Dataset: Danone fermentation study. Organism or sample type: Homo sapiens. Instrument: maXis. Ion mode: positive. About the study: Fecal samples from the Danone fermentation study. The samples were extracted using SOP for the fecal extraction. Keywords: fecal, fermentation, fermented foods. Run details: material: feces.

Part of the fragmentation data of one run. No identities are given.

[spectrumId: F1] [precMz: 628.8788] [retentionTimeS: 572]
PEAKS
117.110 : 6
247.878 : 7
267.230 : 4
409.345 : 4
447.379 : 6
505.429 : 5
621.537 : 8
625.615 : 5
626.618 : 5
628.880 : 100
$$$$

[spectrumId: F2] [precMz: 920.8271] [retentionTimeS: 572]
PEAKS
99.098 : 34
117.112 : 77
175.164 : 62
233.218 : 57
244.211 : 39
273.239 : 38
302.265 : 44
916.796 : 72
917.298 : 100
917.796 : 62
$$$$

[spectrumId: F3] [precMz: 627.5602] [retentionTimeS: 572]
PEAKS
117.111 : 66
186.157 : 49
247.875 : 88
267.228 : 55
447.378 : 86
505.421 : 52
563.485 : 61
621.536 : 91
625.615 : 100
627.566 : 70
$$$$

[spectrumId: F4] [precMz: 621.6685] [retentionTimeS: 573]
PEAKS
81.060 : 54
117.134 : 100
247.923 : 59
267.277 : 66
273.287 : 54
380.396 : 77
409.422 : 63
447.465 : 62
619.604 : 87
619.667 : 61
$$$$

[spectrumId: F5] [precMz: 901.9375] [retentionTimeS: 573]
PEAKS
81.060 : 3
87.076 : 19
117.135 : 3
878.930 : 7
879.433 : 8
879.938 : 5
899.463 : 23
899.621 : 4
899.963 : 35
901.942 : 100
$$$$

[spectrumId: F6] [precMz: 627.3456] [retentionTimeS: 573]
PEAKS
81.062 : 49
99.117 : 50
117.134 : 56
186.196 : 56
215.228 : 53
247.923 : 50
267.279 : 70
505.524 : 45
621.653 : 47
625.739 : 100
$$$$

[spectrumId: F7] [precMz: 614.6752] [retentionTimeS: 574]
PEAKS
81.059 : 47
87.075 : 43
99.116 : 60
108.125 : 100
117.134 : 68
137.159 : 95
166.191 : 44
175.199 : 57
186.195 : 61
233.261 : 54
$$$$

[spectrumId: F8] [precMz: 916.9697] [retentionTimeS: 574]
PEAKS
117.134 : 50
175.197 : 39
244.259 : 30
505.525 : 39
621.653 : 29
679.715 : 29
795.846 : 30
853.912 : 28
914.993 : 28
916.971 : 100
$$$$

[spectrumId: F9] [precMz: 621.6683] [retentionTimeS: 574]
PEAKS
81.060 : 67
99.117 : 51
117.134 : 100
175.199 : 54
186.196 : 69
247.925 : 53
267.278 : 56
273.289 : 60
619.311 : 51
619.603 : 52
$$$$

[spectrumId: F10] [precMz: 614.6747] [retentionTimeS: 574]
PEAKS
87.076 : 41
99.116 : 43
108.125 : 100
115.118 : 53
117.134 : 99
137.157 : 51
166.190 : 67
175.199 : 72
215.230 : 78
233.262 : 53
$$$$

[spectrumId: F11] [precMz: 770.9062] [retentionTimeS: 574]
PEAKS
117.134 : 16
175.199 : 27
560.749 : 15
572.756 : 39
573.757 : 25
590.775 : 85
591.784 : 31
752.895 : 100
753.895 : 58
767.797 : 16
$$$$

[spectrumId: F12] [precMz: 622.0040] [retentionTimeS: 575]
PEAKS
81.061 : 100
117.134 : 98
175.198 : 60
186.195 : 54
215.228 : 61
244.260 : 79
247.924 : 94
389.397 : 56
409.423 : 69
619.604 : 62
$$$$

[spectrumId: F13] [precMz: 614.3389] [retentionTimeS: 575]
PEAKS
81.059 : 29
87.075 : 28
108.125 : 64
117.135 : 100
137.157 : 34
166.189 : 42
175.198 : 73
215.230 : 33
233.261 : 31
389.399 : 30
$$$$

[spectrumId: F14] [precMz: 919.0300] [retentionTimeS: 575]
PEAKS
117.134 : 100
175.198 : 61
273.292 : 62
302.321 : 60
505.526 : 57
621.654 : 53
679.717 : 54
737.781 : 63
916.969 : 68
917.473 : 72
$$$$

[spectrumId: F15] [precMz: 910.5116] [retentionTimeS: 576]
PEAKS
87.076 : 31
99.117 : 24
101.133 : 35
115.118 : 34
117.134 : 83
157.180 : 27
175.199 : 100
233.264 : 78
262.295 : 48
291.326 : 57
$$$$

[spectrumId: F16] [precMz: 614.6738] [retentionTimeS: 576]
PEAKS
87.076 : 39
108.125 : 64
117.134 : 100
137.157 : 38
166.189 : 39
175.199 : 68
233.261 : 30
389.396 : 30
447.467 : 31
505.529 : 33
$$$$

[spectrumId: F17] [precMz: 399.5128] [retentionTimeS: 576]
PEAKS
97.102 : 94
109.107 : 100
122.151 : 62
159.175 : 54
163.124 : 46
186.208 : 48
201.239 : 52
203.254 : 57
278.175 : 52
339.357 : 60
$$$$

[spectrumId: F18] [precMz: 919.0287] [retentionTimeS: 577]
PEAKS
117.135 : 100
175.197 : 69
244.258 : 62
273.291 : 72
302.322 : 53
505.525 : 55
621.652 : 53
679.719 : 54
737.776 : 51
916.971 : 48
$$$$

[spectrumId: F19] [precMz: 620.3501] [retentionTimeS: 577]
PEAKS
81.060 : 66
117.133 : 93
227.284 : 67
247.922 : 81
273.294 : 65
389.398 : 61
409.424 : 65
447.461 : 100
505.524 : 67
563.590 : 58
$$$$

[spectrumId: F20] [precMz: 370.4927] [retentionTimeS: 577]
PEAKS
93.103 : 36
118.004 : 20
147.165 : 19
149.187 : 26
161.193 : 100
163.187 : 25
175.207 : 23
177.973 : 23
187.224 : 21
201.238 : 35
$$$$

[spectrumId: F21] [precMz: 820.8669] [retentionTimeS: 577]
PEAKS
157.181 : 12
264.286 : 12
764.823 : 11
765.153 : 10
798.354 : 14
817.378 : 11
817.893 : 10
818.382 : 26
818.886 : 29
820.864 : 100
$$$$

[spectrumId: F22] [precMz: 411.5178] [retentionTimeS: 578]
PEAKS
102.125 : 58
109.097 : 58
135.169 : 85
145.156 : 54
147.144 : 54
149.155 : 88
161.154 : 100
175.173 : 90
189.201 : 56
275.344 : 56
$$$$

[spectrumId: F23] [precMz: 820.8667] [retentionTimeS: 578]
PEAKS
157.179 : 11
764.477 : 11
764.812 : 14
765.151 : 11
798.350 : 9
816.872 : 15
817.884 : 10
818.385 : 28
818.890 : 31
820.862 : 100
$$$$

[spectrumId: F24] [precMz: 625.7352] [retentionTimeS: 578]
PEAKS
117.135 : 33
175.198 : 25
267.278 : 35
273.291 : 25
305.987 : 23
380.393 : 28
447.459 : 38
505.528 : 24
621.655 : 25
625.740 : 100
$$$$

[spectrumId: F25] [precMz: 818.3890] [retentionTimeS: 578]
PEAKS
157.177 : 12
215.247 : 14
764.469 : 26
798.346 : 17
814.848 : 78
815.366 : 34
815.864 : 100
816.380 : 51
816.850 : 27
818.383 : 51
$$$$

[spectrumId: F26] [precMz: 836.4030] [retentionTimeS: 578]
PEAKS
117.134 : 15
157.179 : 10
175.198 : 17
233.263 : 11
784.169 : 13
833.406 : 11
833.932 : 23
834.420 : 19
834.898 : 13
836.394 : 100
$$$$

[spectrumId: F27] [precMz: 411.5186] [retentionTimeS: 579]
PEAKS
107.126 : 44
119.128 : 52
135.171 : 49
149.153 : 90
149.186 : 98
161.156 : 88
163.206 : 53
171.179 : 81
175.179 : 100
409.337 : 63
$$$$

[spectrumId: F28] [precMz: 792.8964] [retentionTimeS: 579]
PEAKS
117.133 : 2
175.198 : 3
482.490 : 2
623.715 : 2
625.704 : 2
788.833 : 4
789.840 : 4
789.910 : 3
790.866 : 3
792.898 : 100
$$$$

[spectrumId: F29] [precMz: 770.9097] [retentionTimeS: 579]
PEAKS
87.073 : 10
262.310 : 9
560.756 : 10
572.758 : 21
573.762 : 12
590.778 : 55
591.782 : 40
752.891 : 100
753.898 : 36
754.890 : 11
$$$$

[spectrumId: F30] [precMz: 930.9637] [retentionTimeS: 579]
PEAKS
87.076 : 20
447.466 : 20
505.525 : 22
563.590 : 20
621.653 : 32
679.718 : 28
737.784 : 23
795.845 : 23
928.997 : 24
930.974 : 100
$$$$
